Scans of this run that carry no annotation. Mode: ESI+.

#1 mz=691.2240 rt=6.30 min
104.1060 Th / 27, 280.0838 Th / 36, 280.0979 Th / 27, 296.0742 Th / 9, 434.1217 Th / 100, 434.1451 Th / 61, 434.1656 Th / 18, 456.0462 Th / 9, 456.0793 Th / 9, 537.1721 Th / 18, 537.1916 Th / 45, 537.2242 Th / 27, 545.1581 Th / 18

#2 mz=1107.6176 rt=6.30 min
258.1020 Th / 3, 1107.6268 Th / 100

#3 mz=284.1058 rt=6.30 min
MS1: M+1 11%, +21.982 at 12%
60.0766 Th / 5, 71.0717 Th / 15, 86.0976 Th / 100, 98.9902 Th / 10, 100.0191 Th / 10, 101.0405 Th / 25, 104.1046 Th / 10, 120.0004 Th / 5, 125.0020 Th / 78, 128.0160 Th / 5, 146.0312 Th / 5, 150.9921 Th / 10, 152.1010 Th / 5, 166.0658 Th / 40, 167.0633 Th / 5, 177.0059 Th / 5, 181.0161 Th / 10, 184.0766 Th / 20, 207.0224 Th / 25, 210.0562 Th / 5, 225.0307 Th / 5, 236.0890 Th / 10, 266.0868 Th / 20

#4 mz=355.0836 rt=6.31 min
58.0635 Th / 50, 97.0314 Th / 100, 136.0563 Th / 100, 145.0243 Th / 25, 163.0446 Th / 25, 174.0049 Th / 50, 174.0198 Th / 25, 226.0331 Th / 50, 226.0458 Th / 75, 226.0648 Th / 25, 250.0853 Th / 50, 250.0986 Th / 100, 298.0916 Th / 50, 310.0563 Th / 25, 310.0860 Th / 25

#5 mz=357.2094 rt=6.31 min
70.0613 Th / 25, 84.0781 Th / 75, 84.0820 Th / 100, 104.1017 Th / 25, 129.0995 Th / 100, 130.0816 Th / 25, 136.0563 Th / 25, 136.0874 Th / 25, 174.0124 Th / 25, 195.9885 Th / 25, 225.1277 Th / 25, 226.1451 Th / 25, 229.1409 Th / 25, 244.1608 Th / 25, 298.0674 Th / 25

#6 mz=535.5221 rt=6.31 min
104.0988 Th / 50, 221.0183 Th / 100, 278.1000 Th / 50, 280.0908 Th / 100

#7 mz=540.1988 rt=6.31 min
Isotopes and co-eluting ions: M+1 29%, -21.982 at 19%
86.1002 Th / 25, 104.1031 Th / 25, 105.1121 Th / 25, 221.0099 Th / 25, 223.0221 Th / 25, 280.1002 Th / 100, 281.0865 Th / 100, 281.1171 Th / 50, 282.0910 Th / 75, 282.1075 Th / 75, 283.0855 Th / 50, 283.1139 Th / 50, 296.0644 Th / 25, 327.2146 Th / 25, 540.2018 Th / 25

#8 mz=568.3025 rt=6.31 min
104.1103 Th / 47, 155.0685 Th / 12, 258.1042 Th / 12, 280.0978 Th / 24, 280.1072 Th / 12, 296.0741 Th / 12, 297.1801 Th / 12, 299.0143 Th / 12, 325.1842 Th / 12, 343.1903 Th / 24, 362.1146 Th / 12, 394.2357 Th / 12, 394.2581 Th / 24, 400.2208 Th / 47, 414.1314 Th / 24, 422.2263 Th / 35, 422.2523 Th / 24, 425.8926 Th / 12, 533.8550 Th / 12, 568.3066 Th / 100

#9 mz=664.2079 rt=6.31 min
104.1089 Th / 60, 280.0884 Th / 100, 281.0935 Th / 45, 354.0919 Th / 15, 407.0443 Th / 15, 407.1039 Th / 30, 456.0641 Th / 45, 456.0971 Th / 15, 524.9829 Th / 15, 537.1654 Th / 30, 537.1947 Th / 45, 537.2273 Th / 15, 545.1514 Th / 15, 628.0584 Th / 15, 664.1995 Th / 45

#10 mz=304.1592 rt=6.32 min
60.0406 Th / 50, 70.0624 Th / 100, 72.0787 Th / 50, 86.0937 Th / 50, 95.0607 Th / 50, 102.0587 Th / 50, 112.0816 Th / 50, 113.0776 Th / 50, 114.1005 Th / 50, 115.0888 Th / 50, 116.0572 Th / 50, 116.0708 Th / 50, 130.0512 Th / 50, 158.0928 Th / 100, 166.1002 Th / 50, 175.1152 Th / 100, 268.1285 Th / 50

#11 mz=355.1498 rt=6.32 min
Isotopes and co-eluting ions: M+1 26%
58.0624 Th / 54, 97.0287 Th / 100, 115.0406 Th / 18, 136.0596 Th / 90, 145.0277 Th / 18, 174.0142 Th / 72, 174.9943 Th / 18, 222.1122 Th / 18, 226.0352 Th / 36, 226.0521 Th / 54, 226.0627 Th / 18, 250.0786 Th / 54, 250.1053 Th / 90, 294.0609 Th / 18, 298.0989 Th / 18, 310.0638 Th / 18, 319.0682 Th / 36, 337.0793 Th / 18

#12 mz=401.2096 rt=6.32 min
86.0898 Th / 25, 115.0843 Th / 25, 116.0708 Th / 75, 130.0528 Th / 50, 136.0596 Th / 25, 140.0768 Th / 25, 157.1032 Th / 25, 175.1282 Th / 25, 201.1208 Th / 25, 226.1070 Th / 25, 227.1034 Th / 25, 250.0875 Th / 25, 251.1086 Th / 25, 255.1373 Th / 100, 256.1461 Th / 25, 258.1425 Th / 25, 268.1354 Th / 25, 270.1110 Th / 25, 286.1508 Th / 75, 286.1627 Th / 50, 304.1561 Th / 75, 304.1732 Th / 25, 342.1472 Th / 25, 383.1955 Th / 25

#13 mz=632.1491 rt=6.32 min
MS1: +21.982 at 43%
104.0988 Th / 7, 130.0432 Th / 7, 176.0667 Th / 7, 177.0302 Th / 14, 221.0162 Th / 7, 258.1064 Th / 29, 258.1313 Th / 22, 280.0461 Th / 7, 280.0955 Th / 29, 280.1119 Th / 22, 297.0856 Th / 7, 298.0601 Th / 72, 335.0931 Th / 7, 355.0710 Th / 7, 375.1917 Th / 14, 375.2216 Th / 7, 380.0770 Th / 7, 473.1159 Th / 100

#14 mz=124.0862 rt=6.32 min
42.0353 Th / 100, 56.0479 Th / 100, 81.0470 Th / 100, 82.0597 Th / 100, 83.0594 Th / 50, 96.0732 Th / 50, 97.0771 Th / 50, 124.0893 Th / 100

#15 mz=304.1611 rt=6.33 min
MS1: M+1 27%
60.0385 Th / 50, 70.0601 Th / 100, 99.0965 Th / 50, 100.0725 Th / 50, 102.0558 Th / 50, 112.0325 Th / 50, 112.0787 Th / 50, 112.0846 Th / 50, 115.0813 Th / 100, 116.0678 Th / 50, 130.0496 Th / 50, 130.0913 Th / 50, 143.0326 Th / 50, 154.0604 Th / 100, 158.0893 Th / 100, 175.1189 Th / 100, 175.1301 Th / 50, 177.0283 Th / 50, 200.9713 Th / 50, 206.1055 Th / 50, 286.1508 Th / 50

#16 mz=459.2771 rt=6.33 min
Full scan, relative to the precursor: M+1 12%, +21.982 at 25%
88.0368 Th / 9, 128.1130 Th / 9, 189.1597 Th / 19, 219.0131 Th / 9, 221.0057 Th / 9, 222.0347 Th / 9, 279.0381 Th / 28, 377.0939 Th / 9, 441.2418 Th / 9, 459.2777 Th / 100

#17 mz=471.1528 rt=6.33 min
104.1089 Th / 49, 198.9743 Th / 25, 198.9842 Th / 12, 214.0587 Th / 25, 221.0224 Th / 62, 280.0931 Th / 100, 288.0603 Th / 12, 412.2376 Th / 12, 471.1587 Th / 25

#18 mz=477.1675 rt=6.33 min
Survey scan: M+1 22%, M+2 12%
86.0989 Th / 5, 104.1046 Th / 52, 221.0182 Th / 55, 280.0884 Th / 100

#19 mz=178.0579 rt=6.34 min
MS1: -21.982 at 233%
91.0526 Th / 100

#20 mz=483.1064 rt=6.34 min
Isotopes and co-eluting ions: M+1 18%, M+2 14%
104.1017 Th / 5, 104.1146 Th / 16, 236.9880 Th / 11, 280.0719 Th / 5, 280.1002 Th / 16, 296.0595 Th / 16, 296.0886 Th / 5, 483.1049 Th / 100

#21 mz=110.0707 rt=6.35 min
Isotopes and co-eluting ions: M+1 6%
56.0489 Th / 100, 66.0358 Th / 33, 82.0584 Th / 100, 83.0645 Th / 100, 83.0709 Th / 33, 93.0492 Th / 67, 110.0734 Th / 67

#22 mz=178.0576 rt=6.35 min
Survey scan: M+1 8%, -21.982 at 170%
91.0539 Th / 100, 178.0543 Th / 100

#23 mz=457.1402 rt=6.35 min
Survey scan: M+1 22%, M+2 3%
60.0798 Th / 4, 86.0937 Th / 4, 104.1074 Th / 53, 198.9623 Th / 8, 198.9722 Th / 20, 200.0321 Th / 12, 200.0460 Th / 12, 221.0140 Th / 65, 243.0071 Th / 4, 279.2376 Th / 4, 280.0977 Th / 100, 288.0436 Th / 4, 302.0715 Th / 8

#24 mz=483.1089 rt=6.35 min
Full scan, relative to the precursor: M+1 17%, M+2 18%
104.1060 Th / 36, 198.9683 Th / 18, 221.0245 Th / 36, 280.0907 Th / 100, 296.0643 Th / 36, 421.0172 Th / 18, 439.2220 Th / 18, 467.1349 Th / 36, 467.1531 Th / 18

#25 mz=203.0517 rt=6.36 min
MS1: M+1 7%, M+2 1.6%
57.0454 Th / 50, 58.9988 Th / 100, 70.0589 Th / 50, 71.0599 Th / 50, 72.0798 Th / 50, 73.0134 Th / 50, 74.0739 Th / 50, 84.0459 Th / 100, 100.0233 Th / 100, 116.0208 Th / 100

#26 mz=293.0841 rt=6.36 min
56.0500 Th / 50, 95.0593 Th / 50, 100.0724 Th / 50, 102.0558 Th / 50, 120.0050 Th / 100, 146.0720 Th / 50, 203.0484 Th / 50, 205.9703 Th / 50

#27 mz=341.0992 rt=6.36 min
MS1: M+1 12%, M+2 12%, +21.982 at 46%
58.9934 Th / 8, 69.0288 Th / 8, 76.0228 Th / 17, 81.0331 Th / 17, 85.0226 Th / 8, 85.0343 Th / 17, 100.0233 Th / 100, 114.0390 Th / 17, 116.0208 Th / 17, 127.0321 Th / 8, 144.0090 Th / 8, 162.0199 Th / 34, 179.0533 Th / 17, 189.0379 Th / 17, 192.0698 Th / 17, 192.0834 Th / 25, 193.0623 Th / 8, 203.0424 Th / 25, 203.0504 Th / 8, 209.0878 Th / 17, 209.0959 Th / 8, 209.1040 Th / 8, 209.1183 Th / 8, 225.1149 Th / 8, 234.0873 Th / 8, 257.0486 Th / 8, 324.1030 Th / 8, 324.1283 Th / 8

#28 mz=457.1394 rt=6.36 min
86.0976 Th / 5, 104.1103 Th / 30, 198.9663 Th / 7, 200.0381 Th / 12, 221.0140 Th / 45, 279.2376 Th / 5, 280.0930 Th / 100

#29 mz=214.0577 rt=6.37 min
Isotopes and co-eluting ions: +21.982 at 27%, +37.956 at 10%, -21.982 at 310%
59.0581 Th / 20, 71.0693 Th / 20, 82.0622 Th / 20, 83.0594 Th / 20, 84.0767 Th / 100, 85.0239 Th / 60, 85.0291 Th / 20, 168.0891 Th / 20, 168.1109 Th / 20

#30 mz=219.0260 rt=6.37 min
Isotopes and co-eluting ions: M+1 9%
85.0770 Th / 100

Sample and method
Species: Homo sapiens
Instrument: ABI Sciex 6600 TripleTOF
Material: Cultured cells
Genotype: circLARP2 knockout
Strain: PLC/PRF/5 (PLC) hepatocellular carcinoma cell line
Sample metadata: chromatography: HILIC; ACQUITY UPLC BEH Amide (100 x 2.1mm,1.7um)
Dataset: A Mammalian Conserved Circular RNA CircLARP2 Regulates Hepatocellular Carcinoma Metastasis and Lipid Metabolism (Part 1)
